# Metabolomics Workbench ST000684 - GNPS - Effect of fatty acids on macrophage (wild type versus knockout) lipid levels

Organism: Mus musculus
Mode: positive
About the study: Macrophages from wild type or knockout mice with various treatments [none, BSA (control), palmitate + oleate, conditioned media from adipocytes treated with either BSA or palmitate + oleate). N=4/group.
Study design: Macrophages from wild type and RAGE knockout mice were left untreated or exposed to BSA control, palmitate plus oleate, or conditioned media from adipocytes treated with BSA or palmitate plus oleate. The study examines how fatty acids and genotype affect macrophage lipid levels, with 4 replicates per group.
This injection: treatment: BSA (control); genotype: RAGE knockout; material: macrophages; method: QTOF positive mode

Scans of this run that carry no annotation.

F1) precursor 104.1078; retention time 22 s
<mz_values>57.8898 58.0672 59.0732 59.0794 60.0824 64.0151 104.1062</mz_values>
<intensity_values>0.9 17.6 0.7 0.5 25.2 0.6 100.0</intensity_values>

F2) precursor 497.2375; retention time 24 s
<mz_values>136.9395 218.9430 234.9169 235.0195 300.9465 316.9200 317.1112 317.9287 332.8952 398.9236 414.8940 415.1732 497.2356</mz_values>
<intensity_values>21.8 19.8 10.3 0.5 6.8 23.9 1.2 0.7 4.6 7.7 1.3 0.5 100.0</intensity_values>

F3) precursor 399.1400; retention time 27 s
<mz_values>120.9653 136.9397 199.0728 202.9687 218.9428 234.9185 269.0811 299.1583 300.9468 301.1090 301.1404 310.2253 316.9221 317.0592 317.1148 320.2324 328.2361 346.2474 364.2578</mz_values>
<intensity_values>2.7 37.8 1.3 1.8 24.3 7.6 2.5 1.7 30.8 1.2 3.8 1.9 18.2 2.0 100.0 1.1 7.7 10.2 5.0</intensity_values>

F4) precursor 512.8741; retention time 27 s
<mz_values>136.9399 160.9007 176.8733 218.9433 234.9178 275.0778 300.9519 316.9201 327.1999 332.8964 333.1022 409.0894 413.1590 414.9057 415.0139 415.1680 415.2015 431.1389 431.1697 431.2372 433.1092 433.1275 439.1720 451.1286 452.8961 453.1608 453.1867 512.8755</mz_values>
<intensity_values>71.5 14.9 10.9 17.6 100.0 8.5 8.4 28.2 10.6 25.8 8.3 9.0 18.0 22.5 7.2 23.6 14.5 17.1 13.5 19.1 9.6 8.2 9.6 22.9 14.0 11.5 8.4 35.0</intensity_values>

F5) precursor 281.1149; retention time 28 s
<mz_values>58.0693 81.0695 93.0305 95.0374 121.0292 123.0359 123.1157 135.0844 140.1390 142.0879 149.0229 150.0270 151.0272 198.0829 202.0508 203.0572 205.0865 206.0878 207.0922 208.1331 221.1093 222.1307 223.1395 223.1796 263.1673 263.1992 264.1941 264.2064</mz_values>
<intensity_values>3.9 2.8 2.9 3.2 3.8 4.2 19.7 3.1 3.2 2.9 54.8 84.0 100.0 6.7 3.0 5.2 5.1 11.4 21.6 33.1 3.2 2.8 4.4 3.6 4.2 7.0 3.3 3.3</intensity_values>

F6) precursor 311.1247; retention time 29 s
<mz_values>123.0767 123.1171 124.1186 153.0596 209.1184 220.1389 221.1178 223.0847 228.0313 229.1268 237.0825 237.1114 237.1639 238.1664 250.9872 251.1266 251.1799 255.1274 275.2024 275.2166 276.1950 293.1411 293.1726 293.1976 293.2082 293.2414 294.1799 294.2003</mz_values>
<intensity_values>11.9 31.9 13.3 12.6 85.4 8.9 21.3 17.8 16.2 9.0 16.6 81.9 12.5 44.6 9.5 22.0 11.4 17.2 11.9 8.9 26.8 14.3 34.3 9.2 12.1 16.4 12.3 100.0</intensity_values>

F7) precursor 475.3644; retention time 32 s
<mz_values>83.0859 88.1127 89.1159 100.1120 292.2042 293.1850 302.1889 376.2611 415.2080 475.3660</mz_values>
<intensity_values>0.7 2.4 0.8 6.4 0.7 1.2 1.8 69.6 1.5 100.0</intensity_values>

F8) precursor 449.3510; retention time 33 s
<mz_values>74.0973 376.2591 432.1944 449.3492</mz_values>
<intensity_values>13.8 12.1 0.6 100.0</intensity_values>

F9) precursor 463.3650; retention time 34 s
<mz_values>88.1122 376.2601 463.3635</mz_values>
<intensity_values>62.9 12.7 100.0</intensity_values>

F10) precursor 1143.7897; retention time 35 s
<mz_values>376.2589 377.2629 393.2856 394.2896 751.5130 768.5378 769.5405 1143.7894</mz_values>
<intensity_values>60.2 1.1 100.0 1.6 40.3 94.2 2.5 28.8</intensity_values>

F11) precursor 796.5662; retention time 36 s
<mz_values>376.2595 398.2311 409.1613 410.1675 415.2232 421.3181 523.4724 796.5724</mz_values>
<intensity_values>25.9 1.2 15.5 12.2 1.1 100.0 1.4 14.7</intensity_values>

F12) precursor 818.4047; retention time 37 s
<mz_values>119.0851 135.0794 147.0654 267.1248 281.1418 295.1227 387.1792 397.2004 404.2075 415.2124 432.2373 818.4125</mz_values>
<intensity_values>7.1 2.9 1.0 2.9 4.9 1.2 28.7 1.5 16.5 100.0 65.4 37.9</intensity_values>

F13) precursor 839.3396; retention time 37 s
<mz_values>88.1118 376.2585 425.1381 453.1686 463.3657 464.3694 839.3438</mz_values>
<intensity_values>3.3 1.1 26.7 83.7 83.5 100.0 17.9</intensity_values>

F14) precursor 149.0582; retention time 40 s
<mz_values>51.0257 65.0402 77.0396 80.0265 93.0335 105.0335 121.0285 149.0584</mz_values>
<intensity_values>6.4 85.9 58.4 3.1 51.4 79.2 92.7 100.0</intensity_values>

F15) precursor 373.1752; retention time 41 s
<mz_values>59.0626 88.1118 237.1524 271.9362 313.1083 313.1432 320.2578 324.2251 337.2411 338.2160 338.2370 338.2907 355.2329 356.1134 356.2245 356.2488 356.2826 373.1781</mz_values>
<intensity_values>90.5 1.0 1.4 4.4 1.6 1.2 2.7 1.4 1.1 3.2 3.1 1.4 2.7 2.0 3.7 2.7 1.1 100.0</intensity_values>

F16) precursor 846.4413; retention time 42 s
<mz_values>119.0849 135.0807 281.1389 295.1218 397.2044 415.2119 432.2395 846.4421</mz_values>
<intensity_values>8.8 1.9 4.9 1.3 1.5 100.0 50.0 44.0</intensity_values>

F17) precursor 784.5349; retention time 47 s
<mz_values>308.1941 374.2410 376.2592 392.2553 393.2448 393.2869 398.2375 409.2727 409.2887 437.1977 438.1989 599.4965 767.4987 767.5535 784.5272</mz_values>
<intensity_values>3.1 3.6 100.0 33.5 1.1 62.5 1.3 1.2 1.6 3.9 8.2 7.6 17.0 2.3 55.3</intensity_values>

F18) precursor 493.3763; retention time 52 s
<mz_values>59.0654 88.1147 102.1283 123.0498 184.0714 184.0842 185.0783 251.0468 307.1004 335.1263 351.1340 363.1616 364.1731 373.2744 374.2354 374.2608 412.1048 420.2467 420.3184 433.1376 433.1512 433.1968 458.2636 475.3498 476.2825 476.3042 476.3207 493.3763</mz_values>
<intensity_values>2.0 1.3 20.6 1.0 3.3 0.6 1.2 3.6 0.8 1.3 9.1 0.9 6.6 1.8 2.7 2.7 1.4 1.4 0.9 7.5 1.0 1.0 2.0 1.5 1.8 2.9 6.2 100.0</intensity_values>

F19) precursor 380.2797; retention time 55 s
<mz_values>101.0648 102.1274 133.0849 149.0209 195.1214 205.0844 214.9525 232.0820 233.0816 237.1682 251.0451 253.1546 256.9631 259.9619 297.1597 307.2451 320.1547 338.9608 339.2039 345.1829 345.2484 345.2747 363.1697 363.1882 363.2098 363.3111 363.3299 380.2804</mz_values>
<intensity_values>1.7 100.0 2.8 1.9 5.8 2.9 1.9 3.3 3.3 3.5 16.1 2.1 2.9 2.8 2.0 6.0 2.1 3.2 2.1 4.0 5.1 3.7 1.6 2.2 4.4 7.6 2.2 58.0</intensity_values>

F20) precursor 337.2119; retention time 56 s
<mz_values>59.0626 161.1021 168.0391 176.0913 191.1545 212.1471 216.9507 224.1546 224.1620 235.1900 254.1205 254.1515 258.9559 273.2573 277.1652 277.2388 278.2448 279.0984 305.1925 305.2134 319.2084 319.2664 320.2797</mz_values>
<intensity_values>100.0 1.1 1.5 1.1 1.6 1.3 7.3 2.1 1.3 1.3 1.8 1.4 1.8 1.9 2.4 2.1 1.9 6.6 1.5 3.0 3.1 6.1 1.5</intensity_values>

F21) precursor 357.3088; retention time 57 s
<mz_values>59.0620 88.1115 102.1262 119.0899 133.0632 135.1201 143.0652 159.1179 191.1828 226.9718 229.0337 238.0961 253.1786 256.9703 256.9905 296.9530 322.2492 325.2446 339.2205 340.1899 340.2264 340.2576 340.3618 341.0926 357.3138</mz_values>
<intensity_values>69.3 12.5 1.3 5.5 4.4 11.0 4.5 1.6 1.8 3.8 5.7 3.9 8.1 22.3 4.1 4.4 18.2 2.3 10.5 4.7 4.7 4.7 18.7 35.7 100.0</intensity_values>

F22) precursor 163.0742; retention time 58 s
<mz_values>50.0205 51.0261 77.0405 102.9669 103.0958 105.0334 107.0686 121.0645 135.1172 147.0903 163.0747</mz_values>
<intensity_values>2.8 7.8 51.8 2.7 1.3 89.1 1.4 1.5 1.0 2.1 100.0</intensity_values>

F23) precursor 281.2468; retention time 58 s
<mz_values>55.0572 65.0401 84.0815 85.0626 95.0382 95.0857 98.9757 100.9756 109.0974 121.0303 122.0306 123.0314 123.1151 149.0236 150.0258 151.0271 175.1534 197.0955 202.0482 205.0871 206.0879 207.0916 207.1785 221.1591 239.1910 239.1997 263.2375 281.2473</mz_values>
<intensity_values>1.3 2.4 1.6 1.3 1.5 3.3 1.9 1.6 2.7 4.9 5.1 3.7 1.4 55.2 69.0 100.0 1.7 1.4 1.9 4.5 8.7 17.3 3.2 1.5 2.6 1.3 3.6 16.0</intensity_values>

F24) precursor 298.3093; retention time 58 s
<mz_values>58.0663 98.9774 102.0901 122.0343 149.0224 150.0279 151.0299 158.1879 187.0018 196.9112 205.0874 206.0901 207.0849 207.0966 238.0747 238.1705 243.0637 256.9601 256.9765 263.2084 263.2278 280.1638 280.2279 281.1595 281.1787 281.1986 281.2485 298.3101</mz_values>
<intensity_values>1.3 1.2 2.0 1.7 5.8 8.1 10.4 1.5 1.7 2.4 1.7 1.1 1.5 2.1 1.1 2.4 1.1 5.6 1.5 2.8 1.1 2.2 1.3 7.2 1.4 1.2 2.3 100.0</intensity_values>

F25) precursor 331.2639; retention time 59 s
<mz_values>91.0550 92.0581 121.0280 131.0869 133.1007 135.1145 149.0228 150.0261 159.1185 187.1086 189.1614 203.1795 205.0862 206.0888 215.1792 229.1562 239.0747 240.0736 261.1872 264.2039 282.2137 285.2321 296.2248 313.1435 313.2570 314.1467 315.1409 331.2639</mz_values>
<intensity_values>57.1 33.3 1.7 2.1 1.9 1.6 81.0 59.7 1.4 1.9 1.9 1.6 21.0 30.8 2.7 1.4 2.2 5.4 1.7 1.9 1.9 1.3 2.1 4.5 3.9 100.0 1.4 54.6</intensity_values>

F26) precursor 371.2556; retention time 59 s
<mz_values>59.0625 71.0908 129.0558 147.0612 231.0817 242.2462 268.2640 270.1552 274.2769 275.2732 277.2773 321.2564 335.3086 353.2475 353.2655 354.2582 354.2898 355.2155 371.2557</mz_values>
<intensity_values>100.0 1.5 2.9 1.1 1.3 4.1 55.7 1.1 1.1 11.5 2.2 4.3 3.0 6.3 1.8 3.5 2.9 3.2 79.1</intensity_values>

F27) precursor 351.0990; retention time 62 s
<mz_values>84.0802 109.1059 127.0797 151.1022 167.1504 177.0968 193.0636 197.1300 221.0792 233.0565 250.1148 259.0816 277.0821 291.1879 291.2493 309.1791 319.2205 333.2724 334.1864 334.3064 351.0987</mz_values>
<intensity_values>1.1 0.7 0.7 0.8 0.6 0.7 4.2 2.3 0.7 0.8 0.8 4.8 8.1 1.1 1.7 0.6 0.7 1.5 2.4 2.7 100.0</intensity_values>

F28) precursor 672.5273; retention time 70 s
<mz_values>88.1103 274.2747 491.1865 531.3749 568.8802 590.3196 590.3462 612.2839 637.2719 655.4373</mz_values>
<intensity_values>1.4 100.0 1.0 1.1 1.1 5.5 2.3 3.5 1.6 1.2</intensity_values>

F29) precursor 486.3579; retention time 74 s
<mz_values>59.0654 88.1124 89.0611 111.0885 141.0882 191.1131 199.0736 314.2769 360.2153 393.2341 399.2481 409.3195 419.3098 433.3495 437.2727 437.3170 437.3435 451.3384 451.3729 486.3545</mz_values>
<intensity_values>1.3 32.2 0.8 0.6 1.0 1.5 1.8 1.0 8.6 1.6 4.7 2.2 0.6 4.6 0.6 0.6 1.7 0.6 3.5 100.0</intensity_values>

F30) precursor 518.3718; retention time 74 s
<mz_values>59.0648 88.1100 89.0607 121.0963 133.0866 143.1506 153.0799 159.0642 165.1604 245.1396 265.2454 293.1945 381.2972 395.1495 398.2037 405.2988 421.3531 438.3680 438.3915 441.3259 483.3247 483.3342 483.3639 483.3912 501.3315 518.3710</mz_values>
<intensity_values>3.4 5.1 5.7 0.9 2.5 3.0 0.7 32.6 2.8 6.5 2.2 1.9 64.9 4.4 3.3 1.1 24.4 9.8 5.2 15.9 2.4 5.5 9.5 4.9 21.0 100.0</intensity_values>

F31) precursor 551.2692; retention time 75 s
<mz_values>59.0614 119.0834 120.0865 239.0789 272.2582 273.2591 388.3055 469.2810 491.2093 491.2875 493.3168 534.2344 534.2586 542.8867 551.2697</mz_values>
<intensity_values>7.0 2.8 1.2 1.2 1.2 3.1 0.7 1.6 1.7 0.8 1.7 2.2 6.5 1.8 100.0</intensity_values>

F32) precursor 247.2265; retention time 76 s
<mz_values>55.0534 57.0716 59.0663 83.0887 84.0900 85.1068 88.1157 89.0656 104.9961 107.0683 142.0880 173.1141 188.0959 203.0032 206.0025 229.1600 230.1070 230.1375 230.1512 247.2237</mz_values>
<intensity_values>17.9 63.9 9.3 11.0 33.2 44.6 34.0 34.2 37.2 100.0 43.2 63.6 58.0 17.2 17.3 54.9 73.3 55.0 55.0 73.3</intensity_values>

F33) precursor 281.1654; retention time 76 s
<mz_values>57.0712 84.0803 93.0357 98.9777 115.0405 121.0278 122.0321 123.0339 133.0985 149.0224 150.0261 151.0278 158.9978 160.9975 198.1609 203.0525 205.0885 206.0915 207.0915 235.2079 239.1511 249.1904 263.2374 281.1673</mz_values>
<intensity_values>1.3 2.5 2.8 1.8 1.3 4.2 5.0 5.4 1.0 55.2 80.7 100.0 1.6 3.8 1.2 1.0 4.5 10.5 19.7 1.2 1.9 2.5 5.9 30.2</intensity_values>

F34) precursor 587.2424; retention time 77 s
<mz_values>59.0631 184.0715 184.0831 275.2747 309.2014 394.2529 415.2481 525.2176 527.2656 543.2031 552.4861 552.5126 570.4267 587.2442</mz_values>
<intensity_values>8.0 1.6 1.7 1.0 1.0 1.1 0.9 1.0 5.7 1.3 0.7 0.7 1.3 100.0</intensity_values>

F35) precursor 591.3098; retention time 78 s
<mz_values>59.0625 133.0858 134.0935 177.1092 178.1151 221.1413 247.1981 248.2117 291.2337 292.2345 313.1615 313.2328 313.2511 336.2618 428.3032 442.3182 448.2643 494.1648 530.3601 531.2001 532.2612 533.3455 533.3636 573.4067 574.2825 574.3615 574.4059 591.3121</mz_values>
<intensity_values>5.9 3.3 1.4 1.4 1.5 1.7 1.4 1.5 2.1 6.4 1.8 6.3 1.1 3.2 1.3 1.3 4.2 2.5 1.4 2.4 5.1 10.1 6.8 2.2 1.6 1.3 27.0 100.0</intensity_values>

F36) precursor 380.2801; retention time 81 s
<mz_values>60.0841 88.1136 89.0602 102.1276 123.0784 133.0836 149.0212 195.1212 205.0839 210.1302 233.0725 238.1714 250.0858 251.0474 251.0793 251.1805 256.9566 279.0939 279.1638 320.0625 335.2875 338.9612 338.9813 362.2796 363.2079 363.3080 380.2768</mz_values>
<intensity_values>1.9 2.0 1.5 100.0 1.3 1.9 2.4 12.4 3.5 1.4 2.1 1.1 2.2 20.7 4.0 1.1 1.9 4.5 2.3 1.3 1.7 5.1 1.9 7.8 2.4 9.4 19.2</intensity_values>

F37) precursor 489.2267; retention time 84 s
<mz_values>59.0631 88.1154 105.0709 119.0529 195.1243 293.1041 305.2156 341.1337 392.3354 392.3584 409.3773 413.3156 423.1742 444.3299 454.3495 472.3313 489.2315</mz_values>
<intensity_values>100.0 5.2 28.0 18.0 5.1 3.1 6.4 32.2 14.0 49.1 7.2 18.7 11.3 15.5 7.8 16.0 97.4</intensity_values>

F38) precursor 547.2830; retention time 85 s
<mz_values>59.0626 133.0865 177.1129 178.1188 184.0729 185.0736 191.1192 209.1100 247.2122 291.2306 292.2328 336.2569 403.2210 403.2401 404.2310 470.2814 529.3531 530.1954 530.2611 530.3738 530.4359 547.2795</mz_values>
<intensity_values>12.4 6.0 4.1 1.8 33.8 6.4 2.2 3.7 4.2 4.4 12.2 3.1 1.8 2.7 9.7 2.0 2.9 3.9 4.2 38.9 3.7 100.0</intensity_values>

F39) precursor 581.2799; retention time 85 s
<mz_values>59.0632 184.0657 184.0766 301.1362 301.1520 302.1353 302.1482 303.1477 377.1629 413.3127 414.3205 501.3756 520.1840 521.2170 572.3943 581.2816</mz_values>
<intensity_values>5.2 3.8 2.4 7.8 3.0 5.9 2.9 16.0 1.7 2.4 1.2 2.6 2.7 4.0 1.4 100.0</intensity_values>

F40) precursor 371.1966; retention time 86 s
<mz_values>58.0665 59.0634 88.1138 90.0907 111.0447 120.1088 121.1012 123.1144 129.0530 147.0678 221.1883 227.1230 228.1430 258.1924 259.1942 268.9860 282.2800 285.2229 297.2159 311.2051 327.3380 336.2646 336.3020 353.3058 354.2622 354.3186 354.3372 371.2000</mz_values>
<intensity_values>2.1 100.0 4.8 1.3 2.9 5.7 2.3 11.6 4.7 6.7 3.1 2.1 4.2 3.3 3.3 10.2 43.5 3.5 4.8 2.4 1.2 1.9 5.7 6.5 10.4 1.3 9.7 95.4</intensity_values>

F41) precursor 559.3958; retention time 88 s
<mz_values>59.0634 184.0740 239.1309 291.1687 301.1425 411.3331 499.2873 525.9184 527.4310 559.3957</mz_values>
<intensity_values>14.9 2.0 0.6 1.3 4.8 1.5 0.8 3.4 3.4 100.0</intensity_values>

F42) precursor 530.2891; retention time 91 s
<mz_values>59.0638 81.0702 86.0746 95.0873 103.0397 107.0863 157.0479 157.1016 161.1288 171.1171 203.1815 225.1105 269.2276 330.2779 379.3001 387.2950 388.0334 388.2966 389.2705 471.2534 472.2971 495.3104 495.3595 512.3332 513.3082 513.3948 513.4131 530.2923</mz_values>
<intensity_values>1.4 0.9 1.0 1.1 3.0 1.0 1.5 1.0 1.1 1.3 2.0 0.9 3.6 1.3 1.0 1.0 1.0 1.5 72.5 5.6 1.9 1.2 2.2 1.8 1.0 1.8 0.9 100.0</intensity_values>

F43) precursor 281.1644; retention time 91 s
<mz_values>65.0405 84.0839 93.0369 94.0373 98.9770 100.9712 119.0830 121.0256 122.0324 123.0342 127.0888 149.0228 150.0266 151.0284 153.1324 158.9951 180.0714 205.0878 206.0893 207.0921 239.1493 263.2346 281.1638</mz_values>
<intensity_values>1.0 1.2 1.6 1.1 2.3 1.4 1.5 2.7 2.6 2.1 1.9 56.8 80.9 100.0 2.8 1.3 3.2 4.0 8.4 15.7 4.6 2.2 34.6</intensity_values>

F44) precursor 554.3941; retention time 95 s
<mz_values>104.1063 184.0723 478.3289 496.3391 554.3923</mz_values>
<intensity_values>2.1 10.9 6.8 100.0 15.3</intensity_values>

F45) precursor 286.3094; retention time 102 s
<mz_values>57.0729 59.0622 81.0704 95.0865 100.0750 105.0639 118.0854 123.1181 131.0820 135.1151 143.0831 212.2381 218.1966 230.2497 233.1910 233.2287 251.2028 251.2309 268.2545 268.2708 268.2956 269.1353 269.1698 269.2122 269.2341 269.2519 269.2772 286.3100</mz_values>
<intensity_values>3.2 7.0 1.2 1.8 2.0 1.1 2.1 1.5 1.1 1.1 1.3 8.3 1.2 36.8 1.4 2.2 9.5 3.1 1.5 2.4 2.0 1.6 2.2 10.2 2.4 9.2 1.4 100.0</intensity_values>

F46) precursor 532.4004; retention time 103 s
<mz_values>86.0971 88.0754 88.1127 104.1052 146.9818 271.2492 301.2239 327.2912 389.3021 390.3041 391.2946 473.2635 497.3460 514.2059 514.2317 515.3536 530.6869 532.3971</mz_values>
<intensity_values>1.3 1.1 23.3 1.0 7.0 1.1 2.5 14.2 4.0 3.2 33.6 42.7 1.8 1.2 1.0 1.5 1.5 100.0</intensity_values>

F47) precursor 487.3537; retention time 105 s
<mz_values>59.0618 209.0732 277.1992 301.1382 343.2033 383.1851 383.2054 425.2023 426.1852 427.1371 427.1881 427.2275 487.3546</mz_values>
<intensity_values>16.6 1.1 1.0 1.3 2.5 10.6 0.9 0.8 1.2 0.8 1.2 1.6 100.0</intensity_values>

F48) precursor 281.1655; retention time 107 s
<mz_values>57.0725 84.0798 93.0341 121.0278 122.0301 123.0344 149.0224 150.0259 151.0282 205.0857 206.0887 207.0898 239.1545 263.2347 281.1663</mz_values>
<intensity_values>1.4 1.2 1.2 3.5 3.0 2.8 54.6 79.9 100.0 3.5 6.1 17.6 1.4 1.1 36.0</intensity_values>

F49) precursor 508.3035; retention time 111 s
<mz_values>308.3025 323.1002 328.2170 339.2926 341.2166 350.2184 367.2867 379.1815 426.1825 428.3445 435.2187 447.2530 447.2683 448.3278 462.3047 467.2614 473.2850 491.2669 491.2939 491.3947 508.3092</mz_values>
<intensity_values>2.1 2.1 1.1 3.6 1.5 1.1 100.0 1.5 1.2 2.5 4.9 2.1 1.7 1.3 1.3 3.0 1.3 1.3 14.7 2.2 70.7</intensity_values>

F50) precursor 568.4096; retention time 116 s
<mz_values>104.1071 184.0728 492.3470 510.3573 568.4092</mz_values>
<intensity_values>1.9 11.1 6.5 100.0 17.3</intensity_values>

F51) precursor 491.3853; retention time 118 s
<mz_values>59.0634 101.1069 128.9537 212.1400 267.0426 277.1441 288.0675 301.2344 323.1137 371.2421 374.2770 379.1620 395.3661 395.4064 408.2470 409.1972 431.3214 432.2570 435.2166 448.2515 456.3603 473.3384 474.3154 474.3807 491.3802</mz_values>
<intensity_values>12.1 0.8 0.7 2.1 1.7 0.7 0.7 0.7 2.2 1.2 1.2 5.0 1.6 10.8 1.7 1.7 3.6 0.9 4.3 7.5 1.3 3.7 1.8 2.7 100.0</intensity_values>
